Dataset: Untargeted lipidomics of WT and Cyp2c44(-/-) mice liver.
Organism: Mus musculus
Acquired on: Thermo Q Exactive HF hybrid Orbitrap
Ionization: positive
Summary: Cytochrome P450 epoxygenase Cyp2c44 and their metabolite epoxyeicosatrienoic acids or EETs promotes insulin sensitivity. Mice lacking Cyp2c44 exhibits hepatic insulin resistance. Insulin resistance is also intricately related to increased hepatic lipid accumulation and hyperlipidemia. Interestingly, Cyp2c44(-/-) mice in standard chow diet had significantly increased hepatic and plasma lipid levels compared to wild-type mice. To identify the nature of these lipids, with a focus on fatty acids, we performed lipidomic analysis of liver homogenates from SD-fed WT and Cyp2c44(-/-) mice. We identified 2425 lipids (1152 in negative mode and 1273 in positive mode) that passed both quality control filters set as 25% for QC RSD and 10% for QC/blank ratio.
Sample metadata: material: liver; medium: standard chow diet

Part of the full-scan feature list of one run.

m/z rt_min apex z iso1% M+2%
408.308 6.54 1.1e6 - - -
309.131 6.54 1.1e6 - - -
575.429 6.54 1.1e6 - - -
325.126 6.54 1.1e6 - - -
545.418 6.54 1.1e6 - - -
357.152 6.54 1.0e6 - - -
491.370 6.54 1.0e6 - - -
323.147 6.54 1.0e6 - - -
453.209 6.54 9.8e5 - - -
457.241 6.54 9.7e5 - - -
603.461 6.54 9.6e5 - - -
415.194 6.54 9.5e5 - - -
383.204 6.54 9.4e5 - - -
499.250 6.54 9.4e5 - - -
405.334 6.54 9.1e5 - - -
369.298 6.55 3.6e6 - - -
508.376 6.55 3.5e6 1 35 -
876.537 6.55 3.5e6 1 44 -
217.018 6.55 2.3e6 - - -
892.534 6.55 2.3e6 - - -
398.436 6.55 9.8e5 - - -
364.342 6.56 1.2e6 - - -
478.265 6.56 1.2e6 - - -
456.332 6.58 7.3e6 1 28 -
411.311 6.58 7.1e6 1 26 -
439.305 6.58 5.0e6 1 30 -
480.382 6.59 7.5e6 1 28 -
341.305 6.59 6.1e6 1 21 -
358.332 6.59 4.3e6 1 24 -
387.322 6.61 5.4e6 - - -
228.196 6.61 3.5e6 - - -
370.295 6.61 2.5e6 - - -
632.394 6.61 2.5e6 1 35 -
244.191 6.61 1.8e6 - - -
622.374 6.61 1.6e6 - - -
684.426 6.61 1.5e6 - - -
451.415 6.61 1.2e6 - - -
506.397 6.61 9.9e5 1 44 -
606.377 6.61 9.4e5 - - -
688.457 6.63 5.7e6 1 41 -
664.457 6.63 3.5e6 1 35 -
484.436 6.63 3.2e6 1 32 -
662.440 6.63 2.3e6 1 33 -
710.438 6.63 1.2e6 - - -
441.304 6.64 5.6e6 - - -
776.510 6.64 2.6e6 1 45 17
481.425 6.64 2.3e6 - - -
404.316 6.64 1.3e6 - - -
552.403 6.64 1.2e6 - - -
473.282 6.66 9.0e6 1 31 -
828.541 6.66 8.1e6 1 50 -
454.389 6.66 3.9e6 1 27 -
700.456 6.66 3.8e6 1 43 -
850.524 6.66 1.5e6 - - -
722.438 6.66 9.6e5 - - -
720.483 6.66 9.0e5 - - -
470.246 6.68 4.7e6 1 28 -
453.219 6.68 3.6e6 1 31 -
381.373 6.68 1.8e6 - - -
412.451 6.68 1.5e6 - - -
480.405 6.68 1.3e6 - - -
414.321 6.68 1.0e6 - - -
508.413 6.69 6.4e6 1 35 -
435.420 6.69 3.7e6 1 30 -
453.430 6.69 2.9e6 - - -
530.393 6.69 1.1e6 - - -
532.374 6.71 8.6e6 1 30 -
576.343 6.71 3.1e6 - - -
536.408 6.71 2.4e6 1 32 -
500.374 6.71 1.4e6 - - -
528.462 6.73 2.7e6 1 32 -
646.409 6.73 2.2e6 - - -
727.530 6.73 1.6e6 - - -
430.332 6.73 1.5e6 - - -
463.303 6.73 1.3e6 - - -
466.329 6.74 8.9e6 1 30 -
678.472 6.74 7.5e6 1 39 -
474.379 6.74 5.7e6 1 28 -
568.494 6.74 2.2e6 1 38 -
479.334 6.74 1.2e6 - - -
734.463 6.74 1.1e6 - - -
670.424 6.76 5.6e6 - - -
628.196 6.76 4.3e6 - - -
438.334 6.76 2.2e6 - - -
539.350 6.76 1.9e6 - - -
576.420 6.76 1.1e6 - - -
517.367 6.78 3.7e6 1 37 -
480.441 6.78 3.1e6 1 36 -
714.473 6.78 1.9e6 - - -
335.271 6.78 1.7e6 - - -
293.248 6.78 1.0e6 - - -
260.149 6.80 9.6e5 - - -
543.382 6.81 2.5e6 - - -
423.310 6.81 1.0e6 - - -
663.418 6.81 9.3e5 - - -
468.345 6.83 9.5e6 1 26 13
426.358 6.83 6.5e6 - - -
762.494 6.83 3.3e6 - - -
391.321 6.83 2.7e6 - - -
766.503 6.83 2.3e6 - - -
432.332 6.83 1.4e6 - - -
468.404 6.84 8.6e6 1 31 -
486.451 6.84 5.7e6 1 32 -
818.556 6.84 4.8e6 1 45 -
424.415 6.84 4.1e6 1 30 -
447.308 6.84 3.9e6 - - -
494.420 6.84 3.9e6 1 33 -
508.483 6.84 3.3e6 1 32 43
463.282 6.84 1.4e6 1 38 -
409.331 6.86 4.2e6 - - -
320.207 6.86 1.1e6 - - -
322.186 6.86 1.1e6 - - -
455.337 6.86 1.1e6 - - -
510.452 6.86 9.2e5 - - -
360.290 6.87 4.4e6 1 23 -
708.518 6.87 4.3e6 - - -
458.347 6.87 4.3e6 1 30 -
494.397 6.87 2.4e6 1 37 -
417.370 6.87 2.1e6 - - -
343.263 6.87 2.1e6 - - -
538.482 6.87 1.7e6 1 37 -
288.181 6.87 1.3e6 - - -
316.176 6.87 9.4e5 - - -
272.149 6.87 9.2e5 - - -
363.289 6.89 1.5e6 - - -
672.426 6.89 1.2e6 - - -
728.487 6.91 2.9e6 - - -
423.383 6.91 2.5e6 1 32 -
313.274 6.91 1.2e6 - - -
670.424 6.92 4.0e6 - - -
446.347 6.92 2.2e6 - - -
860.542 6.92 2.0e6 - - -
508.435 6.92 1.4e6 - - -
451.303 6.92 1.1e6 - - -
472.363 6.94 6.3e6 1 28 -
776.508 6.94 3.5e6 1 47 69
284.295 6.96 8.1e6 1 19 -
463.414 6.96 3.5e6 1 32 -
527.485 6.96 9.0e5 - - -
465.430 6.97 5.4e6 1 31 -
529.343 6.97 4.2e6 - - -
496.435 6.97 1.2e6 - - -
467.446 6.97 9.6e5 - - -
839.635 6.98 2.3e6 - - -
440.319 6.98 1.9e6 1 30 -
447.287 7.00 9.6e6 1 31 7
407.315 7.00 5.6e6 1 26 -
591.462 7.00 5.4e6 1 35 -
666.471 7.01 3.4e6 1 35 -
500.430 7.01 3.3e6 1 32 -
433.352 7.01 2.7e6 - - -
463.302 7.01 1.5e6 - - -
829.507 7.01 1.3e6 - - -
607.454 7.01 1.0e6 - - -
448.383 7.01 9.8e5 - - -
846.553 7.03 8.3e6 1 47 23
924.596 7.03 3.8e6 1 56 -
686.441 7.03 3.7e6 - - -
445.292 7.03 3.5e6 - - -
452.349 7.03 3.4e6 - - -
484.363 7.03 3.3e6 1 28 -
850.528 7.03 3.1e6 1 51 -
415.341 7.03 2.9e6 - - -
339.287 7.03 2.8e6 - - -
844.548 7.03 2.7e6 1 40 -
465.319 7.03 2.5e6 - - -
770.535 7.03 2.5e6 1 46 -
834.529 7.03 2.4e6 1 52 -
868.534 7.03 2.2e6 1 46 -
886.555 7.03 2.0e6 - - -
435.346 7.03 2.0e6 - - -
794.535 7.03 1.9e6 1 48 -
487.411 7.03 1.8e6 - - -
473.323 7.03 1.8e6 - - -
740.489 7.03 1.5e6 1 50 -
424.426 7.03 1.4e6 - - -
497.456 7.03 1.4e6 - - -
474.344 7.03 1.4e6 - - -
561.449 7.03 1.4e6 - - -
519.439 7.03 1.3e6 - - -
489.318 7.03 1.2e6 - - -
904.560 7.03 1.2e6 - - -
514.484 7.03 1.2e6 - - -
920.562 7.03 9.0e5 - - -
706.502 7.04 9.4e6 1 38 11
864.576 7.04 7.6e6 1 60 -
468.368 7.04 6.8e6 1 29 -
512.466 7.04 6.3e6 1 31 -
872.565 7.04 5.8e6 1 51 -
828.543 7.04 5.8e6 1 53 -
495.440 7.04 4.9e6 - - -
423.309 7.04 3.4e6 - - -
906.573 7.04 3.2e6 1 55 -
728.485 7.04 3.1e6 1 38 -
517.422 7.04 2.9e6 - - -
418.353 7.04 2.9e6 - - -
822.528 7.04 2.9e6 - - -
502.410 7.04 2.4e6 1 48 -
383.315 7.04 2.1e6 - - -
546.352 7.04 2.1e6 - - -
890.582 7.04 2.0e6 1 54 -
930.571 7.04 1.9e6 1 55 -
864.526 7.04 1.8e6 - - -
802.499 7.04 1.7e6 - - -
417.336 7.04 1.6e6 - - -
876.537 7.04 1.6e6 - - -
500.395 7.04 1.3e6 - - -
537.487 7.04 1.2e6 - - -
493.424 7.04 1.1e6 - - -
479.445 7.04 1.0e6 - - -
496.339 7.05 3.9e6 - - -
600.400 7.05 3.6e6 1 43 -
804.514 7.05 3.3e6 1 44 -
524.406 7.05 2.3e6 - - -
512.395 7.05 1.6e6 - - -
856.533 7.05 1.3e6 - - -
818.536 7.05 1.0e6 - - -
409.292 7.06 6.2e6 - - -
754.503 7.06 5.9e6 1 50 -
764.523 7.06 1.1e6 - - -
621.434 7.06 1.1e6 - - -
826.496 7.06 1.0e6 - - -
780.519 7.08 8.1e6 1 46 -
490.402 7.08 4.9e6 1 34 -
365.302 7.08 3.6e6 - - -
589.446 7.08 3.2e6 1 37 -
404.337 7.08 2.9e6 - - -
643.419 7.08 2.8e6 1 40 -
486.366 7.08 2.0e6 - - -
582.473 7.08 1.8e6 - - -
295.115 7.08 1.5e6 - - -
500.467 7.08 1.4e6 - - -
594.437 7.08 1.1e6 - - -
874.582 7.09 9.5e6 1 52 -
524.371 7.09 8.0e6 1 34 -
772.550 7.09 7.4e6 1 48 -
898.581 7.09 7.3e6 1 63 20
474.378 7.09 7.0e6 1 28 -
880.572 7.09 6.8e6 1 55 -
882.587 7.09 6.6e6 1 55 -
310.310 7.09 6.5e6 - - -
442.425 7.09 5.9e6 1 32 -
654.458 7.09 5.8e6 1 41 -
748.513 7.09 5.4e6 1 46 -
774.529 7.09 5.1e6 1 49 26
772.513 7.09 4.8e6 1 46 -
902.541 7.09 4.7e6 1 47 -
622.505 7.09 4.5e6 1 43 -
804.576 7.09 4.4e6 1 55 -
467.334 7.09 4.3e6 1 28 -
746.497 7.09 4.3e6 1 36 -
878.543 7.09 4.2e6 1 51 -
425.399 7.09 4.0e6 - - -
624.484 7.09 3.4e6 1 39 25
447.380 7.09 3.1e6 - - -
794.497 7.09 2.8e6 1 47 -
528.425 7.09 2.5e6 - - -
688.461 7.09 2.3e6 1 53 -
542.478 7.09 2.2e6 - - -
427.341 7.09 2.1e6 - - -
896.565 7.09 2.1e6 - - -
627.425 7.09 1.9e6 - - -
395.277 7.09 1.9e6 - - -
300.290 7.09 1.9e6 - - -
584.525 7.09 1.9e6 1 41 -
629.441 7.09 1.8e6 - - -
659.416 7.09 1.7e6 - - -
661.430 7.09 1.6e6 - - -
652.443 7.09 1.6e6 - - -
611.430 7.09 1.5e6 - - -
457.353 7.09 1.4e6 - - -
758.573 7.09 1.3e6 - - -
437.399 7.09 1.3e6 - - -
612.450 7.09 1.2e6 - - -
690.470 7.09 1.2e6 - - -
698.485 7.09 1.2e6 - - -
888.521 7.09 1.2e6 - - -
407.388 7.09 1.2e6 - - -
628.550 7.09 1.1e6 - - -
605.478 7.09 1.1e6 - - -
516.461 7.09 1.1e6 - - -
530.477 7.09 1.1e6 - - -
336.290 7.09 1.1e6 - - -
842.551 7.09 1.0e6 - - -
544.494 7.09 1.0e6 - - -
297.131 7.09 9.7e5 - - -
530.405 7.09 9.3e5 - - -
852.540 7.10 9.4e6 1 48 -
820.547 7.10 8.7e6 1 51 -
822.565 7.10 6.9e6 1 54 -
573.452 7.10 4.6e6 1 36 -
472.363 7.10 4.5e6 1 28 -
466.335 7.10 4.2e6 - - -
479.334 7.10 4.0e6 1 32 -
638.338 7.10 3.4e6 - - -
606.474 7.10 3.3e6 - - -
566.514 7.10 3.1e6 - - -
656.474 7.10 3.0e6 - - -
866.591 7.10 2.9e6 1 56 -
556.494 7.10 2.7e6 1 40 -
631.419 7.10 2.4e6 - - -
451.282 7.10 2.3e6 1 40 -
614.536 7.10 2.3e6 1 42 -
613.446 7.10 2.3e6 - - -
627.464 7.10 2.2e6 - - -
848.580 7.10 2.2e6 1 34 -
645.471 7.10 1.9e6 - - -
612.521 7.10 1.8e6 - - -
521.456 7.10 1.8e6 - - -
605.440 7.10 1.6e6 - - -
571.436 7.10 1.6e6 - - -
437.325 7.10 1.5e6 - - -
351.289 7.10 1.5e6 - - -
823.531 7.10 1.4e6 - - -
299.258 7.10 1.4e6 - - -
643.457 7.10 1.4e6 - - -
756.481 7.10 1.4e6 - - -
339.141 7.10 1.3e6 - - -
398.326 7.10 1.3e6 - - -
341.157 7.10 1.3e6 - - -
600.520 7.10 1.2e6 - - -
477.318 7.10 1.2e6 - - -
317.211 7.10 1.1e6 - - -
509.456 7.10 1.1e6 - - -
399.199 7.10 1.1e6 - - -
641.404 7.10 1.1e6 - - -
411.199 7.10 1.1e6 - - -
538.482 7.10 1.1e6 - - -
355.173 7.10 1.0e6 - - -
211.133 7.10 1.0e6 - - -
532.384 7.10 9.6e5 - - -
381.188 7.10 9.5e5 - - -
680.478 7.10 9.0e5 - - -
583.415 7.11 7.6e6 1 41 -
445.271 7.11 6.7e6 1 31 -
381.298 7.11 5.8e6 - - -
480.314 7.11 5.4e6 1 29 -
413.266 7.11 4.9e6 - - -
756.519 7.11 4.1e6 1 41 -
453.318 7.11 3.4e6 - - -
605.397 7.11 3.4e6 - - -
400.342 7.11 3.0e6 - - -
640.515 7.11 2.9e6 1 50 -
826.559 7.11 2.6e6 1 56 -
461.324 7.11 1.9e6 - - -
672.469 7.11 1.8e6 - - -
670.453 7.11 1.6e6 1 50 -
626.537 7.11 1.6e6 - - -
670.562 7.11 1.5e6 - - -
397.183 7.11 1.4e6 - - -
353.157 7.11 1.4e6 - - -
584.452 7.11 1.3e6 - - -
448.363 7.11 1.2e6 - - -
603.425 7.11 1.2e6 - - -
712.609 7.11 1.1e6 - - -
412.342 7.11 1.1e6 - - -
385.183 7.11 1.0e6 - - -
656.546 7.11 9.7e5 - - -
652.552 7.11 9.5e5 - - -
492.280 7.11 9.5e5 - - -
576.425 7.11 9.2e5 - - -
441.209 7.11 9.0e5 - - -
696.579 7.11 9.0e5 - - -
462.379 7.13 4.9e6 1 34 -
640.478 7.13 3.4e6 1 41 30
555.441 7.13 2.7e6 - - -
456.441 7.13 2.3e6 - - -
348.202 7.13 1.8e6 - - -
299.201 7.13 1.6e6 - - -
582.510 7.13 1.6e6 - - -
654.567 7.13 1.5e6 - - -
640.551 7.13 1.5e6 - - -
486.379 7.13 1.4e6 - - -
439.414 7.13 1.4e6 - - -
408.223 7.13 1.3e6 - - -
557.457 7.13 1.3e6 - - -
460.363 7.13 1.2e6 - - -
990.644 7.13 1.2e6 - - -
642.460 7.13 1.1e6 - - -
406.244 7.13 1.1e6 - - -
590.479 7.13 9.9e5 - - -
434.238 7.13 9.9e5 - - -
516.389 7.13 9.7e5 - - -
364.197 7.13 9.4e5 - - -
539.446 7.14 5.2e6 1 44 -
596.525 7.14 3.0e6 1 40 -
290.160 7.14 2.0e6 - - -
670.490 7.14 1.9e6 - - -
766.502 7.14 1.3e6 - - -
279.159 7.14 1.1e6 - - -
664.455 7.14 9.9e5 - - -
450.357 7.15 3.4e6 - - -
439.342 7.15 2.4e6 - - -
362.305 7.15 1.1e6 - - -
474.343 7.17 2.6e6 - - -
648.485 7.17 1.3e6 - - -
626.464 7.19 3.6e6 - - -
596.453 7.19 2.4e6 1 39 -
812.508 7.19 2.2e6 - - -
480.404 7.19 1.8e6 - - -
